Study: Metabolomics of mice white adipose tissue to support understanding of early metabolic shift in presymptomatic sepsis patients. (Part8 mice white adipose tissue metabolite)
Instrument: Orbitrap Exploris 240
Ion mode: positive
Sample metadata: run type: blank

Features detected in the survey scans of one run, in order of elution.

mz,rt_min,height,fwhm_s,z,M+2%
505.830,1.56,4.7e4,11,-,-
466.819,1.56,4.5e4,7,-,-
471.796,1.56,4.5e4,4,-,-
184.073,1.56,4.4e4,61,-,-
309.871,1.56,4.1e4,5,-,-
294.884,1.56,3.8e4,25,-,-
478.840,1.56,3.7e4,9,-,-
487.838,1.56,3.4e4,5,-,-
217.082,1.56,3.4e4,2,-,-
465.807,1.56,3.3e4,9,-,-
158.977,1.56,3.3e4,8,-,-
489.806,1.56,3.0e4,4,-,-
145.930,1.56,2.9e4,3,-,-
280.891,1.56,2.8e4,15,-,-
272.881,1.56,2.8e4,9,-,-
408.787,1.56,2.7e4,8,-,-
399.804,1.56,2.4e4,56,-,-
274.858,1.56,2.2e4,7,-,-
104.951,1.56,2.2e4,81,-,-
483.817,1.56,2.2e4,40,-,-
461.812,1.56,2.1e4,16,-,-
426.798,1.56,2.1e4,8,-,-
235.894,1.56,2.0e4,28,-,-
135.945,1.56,1.9e4,8,-,-
172.992,1.57,1.8e5,31,-,-
154.982,1.57,4.6e4,31,-,-
279.884,1.57,4.5e4,4,-,-
144.997,1.57,3.6e4,22,-,-
276.873,1.57,3.5e4,19,-,-
84.081,1.57,3.2e4,106,-,-
172.008,1.57,2.1e4,28,-,-
509.720,1.57,2.0e4,18,-,-
144.013,1.57,1.9e4,19,-,-
73.028,1.59,3.0e4,242,-,-
75.055,1.59,1.9e4,34,-,-
103.050,1.60,5.2e4,12,-,-
98.980,1.61,3.7e4,153,-,-
175.096,1.63,1.9e4,171,-,-
284.884,1.66,2.0e4,27,-,-
176.000,1.70,1.9e4,21,-,-
114.091,1.77,2.7e5,155,-,-
81.954,1.78,6.6e4,153,-,-
90.964,1.78,2.3e4,156,-,-
166.987,1.79,1.9e4,59,-,-
131.975,1.83,2.1e4,170,-,-
254.139,1.84,3.8e4,12,-,-
192.972,1.87,2.6e4,31,-,-
191.972,1.88,2.4e5,84,-,-
149.961,1.88,5.1e4,28,-,-
295.892,1.88,5.0e4,55,-,-
163.977,1.88,4.6e4,19,-,-
178.123,1.88,2.7e4,7,-,-
93.055,1.88,2.6e4,16,-,-
165.055,1.88,2.4e4,9,-,-
173.029,1.88,2.3e4,19,-,-
260.878,1.88,2.1e4,52,-,-
279.055,1.88,2.0e4,8,-,-
159.013,1.89,1.1e5,38,-,-
173.961,1.89,5.3e4,45,-,-
322.916,1.89,5.0e4,31,-,-
75.044,1.89,4.4e4,20,-,-
131.070,1.89,4.1e4,36,-,-
225.126,1.89,4.1e4,9,-,-
149.081,1.89,3.1e4,18,-,-
161.096,1.89,2.6e4,154,-,-
131.961,1.89,2.4e4,32,-,-
521.721,1.89,2.1e4,50,-,-
155.107,1.89,1.9e4,155,-,-
430.823,1.89,1.9e4,30,-,-
324.053,1.89,1.9e4,9,-,-
431.819,1.90,1.2e5,26,1,16
167.091,1.91,3.3e5,19,1,-
102.972,1.91,2.5e4,14,-,-
328.321,1.91,2.0e4,173,-,-
132.958,1.93,2.8e5,43,-,-
88.968,1.93,3.7e4,16,-,-
429.824,1.93,2.9e4,19,-,-
184.118,1.93,2.2e4,16,-,-
277.881,1.93,2.0e4,49,-,-
119.070,1.94,3.3e4,16,-,-
80.052,1.94,2.3e4,5,-,-
146.118,1.96,1.4e5,18,-,-
258.901,1.96,2.9e4,41,-,-
103.979,1.96,2.2e4,38,-,-
104.963,1.97,8.9e4,47,-,-
203.223,1.97,3.4e4,157,-,-
189.073,1.99,1.4e5,17,-,-
253.860,1.99,2.0e4,151,-,-
150.969,2.01,1.7e5,57,-,-
88.076,2.02,2.5e5,130,-,-
88.968,2.09,2.5e4,12,-,-
120.982,2.22,2.0e4,6,-,-
141.959,2.24,1.7e5,6,-,-
159.969,2.24,8.5e4,6,-,-
113.964,2.24,5.9e4,6,-,-
185.185,2.26,7.8e4,5,-,-
152.107,2.49,3.5e4,51,-,-
264.891,2.49,1.9e4,154,-,-
192.159,2.51,2.9e4,4,-,-
97.966,2.60,4.8e4,123,-,-
99.964,2.60,2.3e4,150,-,-
130.050,2.63,6.7e4,6,-,-
258.251,2.63,3.1e4,200,-,-
115.963,2.70,1.1e5,210,-,-
127.039,2.74,1.9e4,154,-,-
107.974,2.77,5.3e4,103,-,-
266.912,2.83,2.3e4,134,-,-
517.778,2.87,2.0e4,152,-,-
88.112,2.88,2.1e4,8,-,-
366.798,2.93,2.0e4,155,-,-
192.159,2.94,5.0e4,5,-,-
176.000,2.94,2.4e4,139,-,-
583.745,3.07,2.0e4,149,-,-
316.797,3.09,2.0e4,79,-,-
204.089,3.18,2.4e4,243,-,-
265.875,3.18,2.3e4,155,-,-
281.876,3.20,3.1e4,110,-,-
462.727,3.22,2.4e4,31,-,-
262.892,3.22,2.0e4,152,-,-
267.884,3.23,2.4e4,94,-,-
467.746,3.24,2.0e4,152,-,-
90.948,3.27,8.3e4,139,-,-
137.970,3.27,7.9e4,156,-,-
139.965,3.27,3.7e4,154,-,-
261.894,3.30,3.9e4,153,-,-
235.894,3.30,2.6e4,97,-,-
93.980,3.30,2.2e4,155,-,-
466.723,3.32,2.0e4,152,-,-
139.050,3.34,3.3e4,6,-,-
117.946,3.39,2.1e4,118,-,-
136.953,3.44,7.4e4,114,-,-
306.895,3.47,2.2e4,150,-,-
280.905,3.51,3.6e4,127,-,-
263.876,3.54,1.9e4,93,-,-
262.877,3.61,5.0e4,154,-,-
264.873,3.63,3.4e5,235,-,-
582.658,3.63,2.3e4,145,-,-
265.889,3.68,5.3e4,158,-,-
217.884,3.70,2.5e4,101,-,-
178.956,3.71,2.2e4,125,-,-
272.258,3.75,1.9e4,152,-,-
420.788,3.76,1.9e4,114,-,-
271.871,3.84,2.5e4,153,-,-
134.961,3.87,8.9e4,120,-,-
481.725,3.87,4.2e4,155,-,-
314.850,3.88,3.1e4,154,-,-
464.722,3.89,6.6e4,145,-,-
349.811,3.89,2.3e4,144,-,-
318.792,3.93,7.8e4,155,-,-
115.037,3.93,1.9e4,54,-,-
263.889,3.94,2.8e5,234,-,-
336.803,3.94,6.5e4,130,-,-
87.968,3.94,5.6e4,172,-,-
133.974,3.94,2.9e4,152,-,-
284.884,3.94,2.3e4,114,-,-
134.985,3.98,1.9e4,138,-,-
97.162,4.00,2.3e5,2,-,-
96.162,4.00,1.0e5,5,-,-
221.113,4.01,3.6e4,8,-,-
287.087,4.02,9.5e4,5,-,-
360.025,4.02,8.3e4,6,1,-
359.041,4.02,7.8e4,8,-,-
259.092,4.02,5.8e4,6,-,-
273.108,4.02,4.0e4,5,-,-
458.942,4.02,4.0e4,6,-,-
159.946,4.02,3.9e4,60,-,-
434.780,4.02,3.5e4,3,-,-
260.100,4.02,3.3e4,5,-,-
528.170,4.02,3.0e4,5,-,-
373.218,4.02,2.9e4,3,-,-
264.071,4.02,2.9e4,6,-,-
583.096,4.02,2.6e4,4,-,-
484.741,4.02,2.5e4,4,-,-
410.002,4.02,2.4e4,7,-,-
499.373,4.02,2.3e4,3,-,-
342.015,4.02,2.1e4,6,-,-
604.872,4.02,2.0e4,7,-,-
404.038,4.02,2.0e4,5,-,-
505.153,4.02,1.9e4,3,-,-
489.945,4.02,1.9e4,5,-,-
477.391,4.03,2.9e5,4,-,-
478.398,4.03,1.6e5,3,1,-
337.241,4.03,1.5e5,4,1,17
383.247,4.03,1.4e5,4,1,-
382.239,4.03,1.2e5,5,-,-
618.548,4.03,1.2e5,3,1,-
532.317,4.03,1.1e5,4,2,-
164.147,4.03,9.7e4,5,-,-
143.162,4.03,9.0e4,5,-,-
813.624,4.03,8.6e4,3,1,-
531.815,4.03,7.6e4,3,-,-
283.093,4.03,5.8e4,5,-,-
578.323,4.03,5.2e4,4,-,-
718.472,4.03,5.0e4,3,-,-
487.944,4.03,4.9e4,8,-,-
505.357,4.03,4.5e4,3,-,-
504.854,4.03,4.3e4,3,-,-
672.468,4.03,4.1e4,3,-,-
504.352,4.03,3.7e4,3,-,-
673.475,4.03,3.6e4,3,-,-
